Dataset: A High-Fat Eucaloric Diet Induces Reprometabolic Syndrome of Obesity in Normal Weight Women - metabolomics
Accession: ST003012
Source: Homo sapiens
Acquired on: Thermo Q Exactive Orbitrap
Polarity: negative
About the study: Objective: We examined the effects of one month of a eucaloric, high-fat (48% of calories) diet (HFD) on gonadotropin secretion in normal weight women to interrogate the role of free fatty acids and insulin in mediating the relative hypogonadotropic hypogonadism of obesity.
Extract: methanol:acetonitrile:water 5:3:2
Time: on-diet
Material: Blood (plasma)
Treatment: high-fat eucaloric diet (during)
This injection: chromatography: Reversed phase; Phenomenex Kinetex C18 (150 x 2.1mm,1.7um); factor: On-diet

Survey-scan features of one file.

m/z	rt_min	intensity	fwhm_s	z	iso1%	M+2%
480.310	1.94	1.1e5	10	-	-	-
136.039	1.94	9.5e4	5	-	-	-
612.262	1.94	8.2e4	9	-	-	-
581.242	1.94	8.0e4	3	-	-	-
720.897	1.94	6.8e4	1	2	99	-
597.306	1.94	6.5e4	1	-	-	-
624.315	1.94	5.4e4	3	-	-	-
190.050	1.94	5.0e4	3	-	-	-
449.130	1.94	4.4e4	2	-	-	-
227.129	1.94	3.5e4	3	-	-	-
151.039	1.94	1.3e5	2	-	-	-
115.919	1.94	1.2e5	12	-	-	-
367.216	1.94	7.5e4	2	-	-	-
81.044	1.94	5.2e4	3	-	-	-
67.029	1.94	4.6e4	3	-	-	-
137.023	1.94	3.7e4	6	-	-	-
582.378	1.95	4.4e5	17	1	36	-
407.208	1.95	3.7e5	2	1	24	-
100.932	1.95	3.4e5	12	-	-	-
810.530	1.95	2.9e5	9	1	50	18
162.099	1.95	2.9e5	6	-	-	-
208.105	1.95	2.3e5	6	1	25	-
608.319	1.95	2.3e5	7	-	-	-
307.195	1.95	2.0e5	2	-	-	-
622.335	1.95	1.4e5	7	-	-	-
331.192	1.95	1.3e5	1	-	-	-
636.351	1.95	1.1e5	10	-	-	-
183.102	1.95	1.0e5	7	-	-	-
405.192	1.95	9.2e4	2	-	-	-
602.348	1.95	8.5e4	8	-	-	-
303.200	1.95	8.3e4	2	-	-	-
588.331	1.95	8.1e4	7	-	-	-
479.138	1.95	8.1e4	1	-	-	-
805.580	1.95	7.8e4	23	-	-	-
203.046	1.95	7.2e4	2	-	-	-
857.676	1.95	5.6e4	7	-	-	-
287.150	1.95	4.8e4	3	-	-	-
524.300	1.95	4.7e4	5	-	-	-
748.570	1.95	4.7e4	7	-	-	-
389.237	1.95	4.6e4	9	-	-	-
232.925	1.95	4.5e4	4	-	-	-
298.121	1.95	4.4e4	3	-	-	-
251.113	1.95	4.1e4	3	-	-	-
163.079	1.95	4.1e4	2	-	-	-
337.206	1.96	2.3e5	2	-	-	-
786.530	1.96	2.1e5	8	1	53	-
419.208	1.96	6.6e4	1	-	-	-
375.258	1.96	6.5e4	16	-	-	-
295.086	1.96	6.1e4	5	-	-	-
652.384	1.96	5.3e4	10	-	-	-
455.268	1.96	4.3e4	2	-	-	-
885.551	1.96	1.3e5	8	1	57	-
284.104	1.96	5.1e4	4	-	-	-
134.046	1.96	4.4e4	9	-	-	-
297.120	1.97	4.4e5	6	-	-	-
150.001	1.97	2.6e5	2	-	-	-
760.514	1.97	7.1e4	7	-	-	-
664.384	1.97	5.3e4	8	-	-	-
581.331	1.97	4.5e4	5	-	-	-
666.400	1.97	4.4e4	10	-	-	-
199.133	1.97	1.7e5	4	-	-	-
381.232	1.97	1.1e5	2	-	-	-
116.924	1.97	9.1e4	6	-	-	-
225.113	1.97	5.7e4	9	-	-	-
353.217	1.97	5.4e4	3	-	-	-
257.176	1.98	2.1e5	4	1	17	-
321.211	1.98	1.4e5	3	-	-	-
761.583	1.98	1.1e5	9	1	47	-
590.348	1.98	9.4e4	7	-	-	-
373.242	1.98	7.1e4	9	-	-	-
788.544	1.98	6.9e4	9	-	-	-
425.258	1.98	6.1e4	2	-	-	-
294.179	1.98	5.8e4	2	-	-	-
838.562	1.98	5.5e4	7	-	-	-
636.262	1.98	5.4e4	4	-	-	-
291.164	1.98	5.3e4	6	-	-	-
238.097	1.98	5.0e4	4	-	-	-
125.023	1.98	4.0e4	10	-	-	-
802.561	1.98	2.7e5	17	1	47	-
778.561	1.98	2.4e5	21	-	-	-
152.034	1.98	1.4e5	2	-	-	-
580.327	1.98	1.3e5	5	-	-	-
419.248	1.98	1.2e5	7	-	-	-
277.145	1.98	1.1e5	3	-	-	-
747.567	1.98	1.1e5	9	-	-	-
604.363	1.98	1.1e5	5	-	-	-
433.263	1.98	8.5e4	13	-	-	-
351.221	1.98	8.0e4	2	-	-	-
638.369	1.98	5.7e4	10	-	-	-
894.549	1.98	5.3e4	14	-	-	-
206.898	1.98	5.0e4	6	-	-	-
524.148	1.98	4.6e4	4	-	-	-
829.575	1.98	4.5e4	13	-	-	-
660.351	1.98	4.4e4	4	-	-	-
680.415	1.99	4.6e4	6	-	-	-
497.129	1.99	4.5e4	5	-	-	-
633.322	1.99	4.1e4	2	-	-	-
284.195	1.99	4.0e4	4	-	-	-
239.165	1.99	3.4e4	2	-	-	-
473.283	2.00	1.1e5	3	-	-	-
646.335	2.00	8.6e4	7	-	-	-
417.232	2.00	6.2e4	10	-	-	-
528.274	2.00	5.4e4	6	-	-	-
101.932	2.00	3.8e4	2	-	-	-
211.127	2.00	1.1e5	12	-	-	-
223.020	2.00	8.1e4	15	-	-	-
504.311	2.00	6.8e4	6	-	-	-
343.071	2.00	5.5e4	6	-	-	-
143.020	2.00	5.2e4	9	-	-	-
371.084	2.00	5.1e4	3	-	-	-
281.176	2.00	5.0e4	6	-	-	-
357.087	2.00	4.7e4	5	-	-	-
554.303	2.00	4.2e4	2	-	-	-
483.245	2.00	3.8e4	2	-	-	-
199.170	2.01	1.7e5	5	-	-	-
270.208	2.01	1.6e5	3	-	-	-
343.213	2.01	1.3e5	4	-	-	-
419.230	2.01	5.4e4	6	-	-	-
305.180	2.01	5.2e4	7	-	-	-
313.214	2.01	4.9e4	1	-	-	-
764.546	2.01	4.2e4	4	-	-	-
632.319	2.01	1.1e5	7	-	-	-
269.176	2.01	7.9e4	12	-	-	-
220.965	2.01	3.3e4	3	-	-	-
507.158	2.02	4.8e4	8	-	-	-
445.138	2.02	1.8e5	14	-	-	-
262.976	2.02	5.6e4	13	-	-	-
160.935	2.02	4.1e4	6	-	-	-
478.294	2.03	3.6e5	5	1	21	-
209.118	2.03	2.0e5	11	-	-	-
313.121	2.03	1.1e5	3	-	-	-
599.321	2.03	7.2e4	4	-	-	-
521.119	2.03	6.2e4	9	-	-	-
319.195	2.03	4.9e4	10	-	-	-
141.066	2.03	3.7e4	2	-	-	-
281.140	2.03	3.2e4	3	-	-	-
503.109	2.04	2.4e5	10	1	36	-
215.165	2.04	2.2e5	12	-	-	-
297.047	2.04	2.0e5	2	-	-	-
315.058	2.04	5.4e4	2	-	-	-
431.247	2.04	5.3e4	7	-	-	-
313.166	2.04	3.4e4	6	-	-	-
153.091	2.04	2.4e5	4	-	-	-
257.133	2.04	4.5e4	4	-	-	-
122.023	2.04	4.4e4	2	-	-	-
215.051	2.05	1.7e5	2	-	-	-
125.096	2.05	6.7e4	3	-	-	-
291.160	2.05	5.9e4	3	-	-	-
268.192	2.05	4.5e4	6	-	-	-
229.145	2.05	3.8e4	2	-	-	-
151.039	2.05	3.7e4	3	-	-	-
213.149	2.05	1.9e5	13	-	-	-
766.540	2.05	3.7e4	3	-	-	-
552.332	2.06	7.9e4	8	-	-	-
299.187	2.06	6.9e4	6	-	-	-
626.347	2.06	6.6e4	6	-	-	-
359.119	2.06	5.1e4	5	-	-	-
285.066	2.07	1.8e5	2	-	-	-
155.107	2.07	9.5e4	9	-	-	-
91.021	2.07	7.4e4	2	-	-	-
612.332	2.07	7.2e4	9	-	-	-
505.106	2.07	5.8e4	8	-	-	-
295.228	2.07	4.6e4	8	-	-	-
359.263	2.08	2.1e5	9	1	24	-
224.027	2.08	1.8e5	2	-	-	-
311.118	2.08	1.4e5	6	-	-	-
226.181	2.08	7.0e4	2	-	-	-
248.961	2.08	6.6e4	12	-	-	-
538.316	2.08	5.9e4	7	-	-	-
468.192	2.08	3.7e5	11	-	-	-
371.139	2.08	3.6e5	6	-	-	-
566.348	2.08	2.7e5	9	1	34	-
286.203	2.08	1.7e5	3	-	-	-
271.192	2.08	1.5e5	3	-	-	-
431.177	2.08	1.5e5	3	-	-	-
421.149	2.08	1.1e5	12	-	-	-
446.140	2.08	4.6e4	11	-	-	-
359.245	2.08	4.3e4	2	-	-	-
470.188	2.08	3.7e4	3	-	-	-
580.363	2.09	3.8e5	10	-	-	-
105.044	2.09	2.8e5	2	-	-	-
131.035	2.09	2.8e5	2	-	-	-
177.077	2.09	1.9e5	2	-	-	-
161.082	2.09	1.7e5	2	-	-	-
104.024	2.09	1.6e5	2	-	-	-
108.055	2.09	1.6e5	2	-	-	-
149.046	2.09	1.4e5	2	-	-	-
421.263	2.09	1.1e5	16	-	-	-
156.056	2.09	7.8e4	5	-	-	-
225.089	2.09	7.8e4	6	-	-	-
183.067	2.09	7.6e4	6	-	-	-
371.226	2.09	6.8e4	14	-	-	-
158.071	2.09	6.6e4	6	-	-	-
203.093	2.09	6.6e4	4	-	-	-
90.008	2.09	6.2e4	2	-	-	-
191.093	2.09	6.0e4	3	-	-	-
125.054	2.09	5.2e4	6	-	-	-
193.073	2.09	4.7e4	2	-	-	-
854.586	2.09	4.7e4	15	-	-	-
157.061	2.09	4.4e4	4	-	-	-
